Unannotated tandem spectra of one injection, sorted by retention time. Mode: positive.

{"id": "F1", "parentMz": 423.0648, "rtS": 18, "mz": [365.1063,203.0531,185.0423,366.1100,204.0544,189.0110,279.0426], "rel_int": [100,60,25,14,5,2,2]}

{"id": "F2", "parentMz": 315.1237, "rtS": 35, "mz": [149.0603,105.0351,150.0647,219.0171], "rel_int": [100,45,12,3]}

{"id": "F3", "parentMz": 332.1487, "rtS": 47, "mz": [149.0607,105.0352,150.0636,106.0376], "rel_int": [100,26,13,3]}

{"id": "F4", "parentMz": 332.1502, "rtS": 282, "mz": [149.0600,105.0354,150.0640,106.0385,157.0087], "rel_int": [100,25,13,4,2]}

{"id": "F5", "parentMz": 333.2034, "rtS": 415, "mz": [149.0607,333.2049,105.0348,150.0643], "rel_int": [100,37,24,11]}

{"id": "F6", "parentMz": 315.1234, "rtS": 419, "mz": [149.0592,105.0356,150.0613,106.0387,131.0007], "rel_int": [100,30,12,4,4]}

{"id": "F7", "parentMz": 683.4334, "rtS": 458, "mz": [683.4330,184.0714,622.0333,366.1399,335.2540,244.1583,337.1057], "rel_int": [100,9,7,5,5,4,3]}

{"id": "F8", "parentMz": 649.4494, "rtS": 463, "mz": [649.4459,337.1043,338.1068,339.1129], "rel_int": [100,47,9,2]}

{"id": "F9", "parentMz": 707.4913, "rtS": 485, "mz": [707.4909,184.0739,133.0859,365.1248,337.1046], "rel_int": [100,6,3,3,3]}

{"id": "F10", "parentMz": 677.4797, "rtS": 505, "mz": [677.4815,184.0743,365.1370,337.1024,366.1420,338.1089], "rel_int": [100,29,15,4,3,2]}

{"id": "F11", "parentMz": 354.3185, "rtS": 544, "mz": [184.0733,264.2691,125.0009,265.2693,86.0970,185.0763,266.2712,256.2622,117.0721], "rel_int": [100,62,20,12,10,3,3,3,2]}

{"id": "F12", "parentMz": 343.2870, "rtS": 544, "mz": [184.0734,264.2697,324.3309,105.0351,163.0757,124.9979,265.2718,185.0771,325.3273,86.0985,82.0666,266.2771], "rel_int": [100,76,30,19,18,16,14,9,9,9,7,5]}

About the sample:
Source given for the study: food metagenome
Acquired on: maXis
Preparation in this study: Standard ethanol extraction of food; C18 reversed-phase UHPLC, Bruker maXis Impact, positive polarity LC-MS/MS.
Food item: Salted Plantain Chips
Extract: ethanol
Material: food
Method: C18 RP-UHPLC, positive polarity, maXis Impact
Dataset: GFOP - Food - Plate9 complex
Tags: Global FoodOmics, GFOP, food, complex, metabolome, microbiome
